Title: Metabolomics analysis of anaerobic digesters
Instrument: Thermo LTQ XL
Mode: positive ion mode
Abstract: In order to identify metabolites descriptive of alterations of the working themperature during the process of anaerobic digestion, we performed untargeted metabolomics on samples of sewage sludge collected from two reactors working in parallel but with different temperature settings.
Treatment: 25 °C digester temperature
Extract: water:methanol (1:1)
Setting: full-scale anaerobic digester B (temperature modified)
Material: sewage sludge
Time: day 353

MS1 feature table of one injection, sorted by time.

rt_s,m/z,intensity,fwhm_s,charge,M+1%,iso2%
1433,118.086,9.9e4,15,-,-,-
1437,199.038,1.1e4,32,-,-,-
1438,164.098,1.0e4,26,-,-,-
1438,590.425,8.2e3,13,-,-,-
1439,64.015,2.2e5,17,-,-,-
1439,123.091,2.1e5,8,-,-,-
1441,178.125,1.2e4,34,-,-,-
1441,286.123,8.4e3,10,-,-,-
1442,164.121,9.5e3,9,-,-,-
1442,146.095,8.5e3,6,-,-,-
1443,164.079,1.1e4,40,-,-,-
1443,81.044,8.6e3,19,-,-,-
1443,288.117,8.1e3,32,-,-,-
1446,378.321,1.1e4,20,-,-,-
1446,391.224,8.3e3,68,-,-,-
1447,507.327,9.7e3,17,-,-,-
1447,83.060,8.3e3,15,-,-,-
1448,325.072,1.2e4,31,-,-,-
1449,123.091,2.3e5,7,-,-,-
1449,146.093,1.3e4,23,-,-,-
1449,60.057,8.7e3,7,-,-,-
1449,263.178,8.5e3,43,-,-,-
1450,164.099,1.1e4,5,-,-,-
1452,117.113,8.7e4,65,-,-,-
1452,114.091,1.7e4,25,-,-,-
1453,81.987,2.1e4,35,-,-,-
1453,345.170,1.2e4,6,-,-,-
1454,165.109,1.7e5,16,1,4,-
1454,96.921,1.3e4,15,-,-,-
1455,81.044,8.5e3,8,-,-,-
1456,286.119,2.2e4,4,-,-,-
1460,120.966,9.9e3,8,-,-,-
1461,79.989,3.7e5,4,-,-,-
1461,326.067,9.0e3,46,-,-,-
1462,268.102,7.9e3,14,-,-,-
1463,146.093,1.4e4,7,-,-,-
1464,166.112,9.4e3,11,-,-,-
1466,81.044,8.0e3,14,-,-,-
1467,286.108,1.1e4,19,-,-,-
1468,164.120,9.1e3,23,-,-,-
1469,165.109,1.3e5,9,-,-,-
1470,79.989,3.6e5,8,1,2,-
1470,60.044,3.3e5,7,-,-,-
1471,64.015,2.2e5,8,-,-,-
1472,268.097,1.6e4,16,-,-,-
1473,326.066,8.6e3,14,-,-,-
1474,81.987,1.5e4,18,-,-,-
1474,114.091,1.3e4,30,-,-,-
1477,79.989,3.5e5,4,-,-,-
1479,60.044,3.3e5,6,-,-,-
1480,590.425,8.9e3,43,-,-,-
1481,60.044,3.2e5,11,-,-,-
1481,64.015,2.2e5,8,-,-,-
1482,79.989,3.8e5,4,-,-,-
1482,268.102,9.4e3,27,-,-,-
1485,268.098,1.1e4,7,-,-,-
1488,79.989,3.3e5,3,-,-,-
1492,64.015,2.1e5,15,-,-,-
1492,96.921,1.7e4,32,-,-,-
1493,286.118,1.9e4,6,-,-,-
1494,139.914,9.4e3,7,-,-,-
1494,120.966,9.0e3,7,-,-,-
1494,79.989,3.8e5,6,-,-,-
1494,60.044,3.2e5,16,-,-,-
1495,114.091,1.5e4,7,-,-,-
1498,81.987,2.1e4,16,-,-,-
